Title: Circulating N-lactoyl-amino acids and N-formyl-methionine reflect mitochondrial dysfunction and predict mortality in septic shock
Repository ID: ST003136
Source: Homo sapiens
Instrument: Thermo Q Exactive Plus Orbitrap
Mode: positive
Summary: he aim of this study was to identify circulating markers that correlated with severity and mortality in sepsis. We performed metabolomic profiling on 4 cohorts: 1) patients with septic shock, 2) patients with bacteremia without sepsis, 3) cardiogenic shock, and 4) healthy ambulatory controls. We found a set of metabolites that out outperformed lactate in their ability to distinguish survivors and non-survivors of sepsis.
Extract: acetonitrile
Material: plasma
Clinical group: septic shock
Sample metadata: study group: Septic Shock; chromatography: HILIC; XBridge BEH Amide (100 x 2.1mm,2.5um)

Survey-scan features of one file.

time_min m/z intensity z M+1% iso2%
1.70 546.356 1.5e6 1 32 -
1.70 368.279 1.4e6 - - -
1.70 510.355 1.3e6 1 26 -
1.72 496.340 8.8e7 1 26 4
1.72 520.340 1.5e7 1 30 -
1.72 344.279 1.8e6 - - -
1.74 342.264 2.6e6 1 21 -
1.74 416.316 2.0e6 1 28 -
1.76 494.324 1.4e6 1 27 -
1.76 137.071 1.3e6 1 8 -
1.84 181.072 1.4e7 1 8 -
1.86 381.367 5.8e6 1 20 -
1.86 100.076 2.6e6 1 6 -
1.88 213.098 6.7e6 1 8 1
1.88 245.070 2.8e6 1 9 5
1.90 207.059 3.0e6 1 10 5
1.96 123.055 2.7e6 1 7 -
1.96 175.087 1.8e6 1 11 -
1.96 118.086 1.7e6 1 6 -
2.06 185.129 3.7e7 1 10 -
2.06 294.185 3.2e6 1 22 2
2.06 126.091 2.6e6 1 8 -
2.14 153.066 1.7e7 - - -
2.26 153.066 3.1e7 1 8 -
2.26 240.159 1.2e7 1 14 -
2.26 205.122 1.3e6 1 15 -
2.28 496.340 2.4e7 - - -
2.30 136.039 2.0e6 1 7 -
2.36 497.343 6.4e6 - - -
2.36 518.321 1.5e6 1 28 -
2.36 183.113 1.4e6 1 10 -
2.38 316.248 4.0e6 1 19 -
2.38 160.097 1.2e6 1 7 -
2.40 314.233 5.1e6 1 19 2
2.55 280.170 5.1e6 1 20 2
2.55 167.079 1.3e6 1 6 -
2.59 172.040 2.6e6 - - -
2.61 121.072 8.4e6 1 3 -
2.61 86.060 1.6e6 1 5 -
2.65 172.040 2.9e6 1 5 4
2.65 150.058 1.5e6 1 6 4
2.69 291.236 1.3e7 1 17 1
2.69 310.201 8.3e6 1 18 -
2.69 288.217 3.0e6 1 16 -
2.79 128.082 2.3e6 1 5 -
2.79 146.081 1.3e6 1 6 -
2.96 154.061 1.7e6 1 7 -
2.98 308.085 1.7e6 1 11 1
3.00 151.062 2.2e6 1 6 -
3.00 305.086 1.4e6 1 11 -
3.00 286.104 1.3e6 1 11 -
3.07 218.048 2.3e6 1 9 5
3.11 159.028 4.5e6 1 5 -
3.13 166.123 2.8e7 1 11 -
3.13 137.046 2.4e7 1 5 -
3.13 148.112 2.0e7 1 10 1
3.15 286.201 3.1e7 1 16 1
3.15 247.144 2.9e6 1 15 -
3.15 375.261 1.6e6 2 44 -
3.17 250.105 6.3e6 1 9 -
3.19 113.035 1.5e6 - - -
3.21 370.172 1.3e6 1 14 -
3.23 136.048 8.2e6 1 4 -
3.23 249.107 4.9e6 1 8 12
3.23 172.119 1.4e6 - - -
3.25 114.062 1.1e7 - - -
3.25 228.122 5.4e6 1 4 -
3.25 114.060 3.0e6 - - -
3.25 114.058 1.9e6 - - -
3.25 114.079 1.9e6 - - -
3.25 114.075 1.6e6 - - -
3.26 227.125 2.6e8 1 9 -
3.28 114.066 1.4e9 1 0 -
3.28 115.069 6.3e7 1 2 -
3.28 115.063 1.6e7 1 5 -
3.28 339.141 1.2e6 1 18 -
3.36 114.068 1.2e7 1 5 -
3.36 166.072 3.0e6 1 8 -
3.42 115.050 3.9e6 1 4 -
3.44 247.092 5.1e6 1 10 -
3.44 260.186 4.0e6 1 15 -
3.46 271.092 4.0e6 1 11 1
3.46 100.112 1.5e6 1 6 -
3.54 454.223 4.6e7 1 29 5
3.54 181.053 1.2e7 1 7 4
3.54 163.042 1.9e6 1 6 5
3.58 338.150 9.5e6 1 20 2
3.58 416.191 3.3e6 1 20 -
3.62 464.191 4.7e6 1 24 4
3.62 432.311 3.3e6 1 28 -
3.62 414.300 2.2e6 1 32 -
3.64 243.134 8.6e6 1 12 -
3.64 338.050 3.2e6 - - -
3.64 336.053 1.7e6 - - -
3.64 481.218 1.3e6 1 23 -
3.66 84.044 4.1e6 1 5 -
3.66 340.047 2.6e6 - - -
3.66 446.053 1.9e6 - - -
3.66 199.083 1.6e6 - - -
3.66 181.072 1.3e6 - - -
3.68 265.118 2.4e8 1 14 1
3.68 130.050 2.6e7 1 6 1
3.68 713.067 6.3e6 1 11 82
3.68 248.092 5.8e6 1 14 -
3.68 91.054 5.8e6 1 7 -
3.68 100.051 5.4e6 1 4 4
3.68 711.070 5.3e6 1 12 -
3.68 280.154 4.9e6 1 16 1
3.68 247.108 3.6e6 1 13 -
3.68 147.076 2.9e6 1 6 3
3.68 717.061 2.9e6 1 6 39
3.68 709.073 2.6e6 1 14 -
3.68 136.076 2.0e6 1 10 -
3.68 444.056 1.8e6 - - -
3.68 266.116 1.4e6 - - -
3.70 304.212 2.4e6 1 17 -
3.70 313.085 2.0e6 1 13 -
3.70 240.102 1.3e6 1 16 -
3.74 169.061 1.3e7 1 8 -
3.74 255.098 1.3e6 1 16 -
3.76 130.061 1.3e7 1 5 1
3.76 175.071 1.7e6 1 7 -
3.78 121.028 1.5e6 1 8 -
3.80 255.227 3.5e7 1 12 1
3.84 146.027 7.1e6 1 5 5
3.84 167.045 3.8e6 1 8 -
3.84 162.055 1.3e6 - - -
3.86 246.170 5.7e6 1 13 1
3.86 257.226 1.7e6 1 20 -
3.86 122.081 1.5e6 1 4 -
3.88 174.033 1.8e6 1 5 4
3.90 189.074 1.5e6 1 6 -
4.03 118.123 4.5e6 1 6 -
4.03 244.154 1.7e6 1 11 -
4.05 138.055 3.1e7 1 7 -
4.05 196.108 3.1e6 1 10 -
4.07 205.097 6.0e7 1 13 -
4.07 188.071 3.9e7 1 12 -
4.07 227.079 8.7e6 1 11 -
4.07 249.061 1.9e6 1 12 -
4.07 118.065 1.6e6 - - -
4.07 159.092 1.6e6 1 9 -
4.09 175.071 5.2e7 1 6 1
4.09 259.050 5.0e6 1 9 -
4.09 243.053 4.9e6 1 12 7
4.09 114.066 2.0e6 - - -
4.11 166.086 3.8e8 1 10 -
4.11 120.081 1.7e8 1 9 -
4.11 103.054 1.2e7 1 8 -
4.11 131.049 3.2e6 - - -
4.11 149.060 3.0e6 1 10 -
4.11 107.049 2.1e6 1 8 -
4.11 609.328 1.8e6 1 38 -
4.11 453.151 1.5e6 1 21 -
4.11 167.084 1.3e6 - - -
4.13 209.092 2.2e7 1 10 -
4.13 231.074 9.3e6 1 11 -
4.13 192.105 6.2e6 1 9 4
4.13 192.065 4.1e6 1 11 -
4.13 175.079 4.0e6 1 6 12
4.13 595.349 3.5e6 1 39 7
4.13 94.065 1.9e6 1 6 -
4.13 210.050 1.7e6 1 11 -
4.13 578.338 1.6e6 1 31 -
4.13 622.364 1.3e6 1 24 -
4.15 235.173 3.8e7 1 11 1
4.15 593.333 1.3e7 1 36 -
4.15 281.113 3.8e6 1 13 -
4.15 303.095 3.6e6 1 16 -
4.15 534.312 1.9e6 1 25 -
4.17 86.096 2.0e6 - - -
4.17 490.285 1.6e6 1 20 -
4.17 296.149 1.5e6 1 15 -
4.19 232.154 1.3e7 1 12 1
4.19 591.317 6.8e6 1 33 -
4.19 268.090 1.6e6 1 8 -
4.21 246.108 1.4e7 1 9 1
4.21 118.086 2.0e6 - - -
4.21 304.161 1.5e6 - - -
4.23 86.096 8.6e7 1 0 -
4.25 132.102 2.9e8 1 0 -
4.25 133.105 2.0e7 1 2 -
4.25 87.100 5.6e6 1 2 -
4.26 369.144 1.5e7 1 21 3
4.26 391.126 6.0e6 1 19 3
4.26 470.217 3.9e6 1 29 5
4.28 257.074 2.6e6 1 8 -
4.28 115.087 1.3e6 - - -
4.32 267.059 1.4e7 1 10 1
4.34 202.119 2.3e7 1 8 1
4.34 276.181 1.9e6 1 13 -
4.34 142.086 1.7e6 1 8 -
4.34 263.139 1.3e6 1 17 -
4.36 220.118 3.6e6 1 10 -
4.36 242.100 3.5e6 1 9 -
4.36 337.176 2.4e6 1 18 -
4.38 246.109 3.4e7 1 10 1
4.38 268.090 3.8e6 1 10 -
4.38 114.066 2.5e6 - - -
4.38 304.162 1.4e6 1 12 -
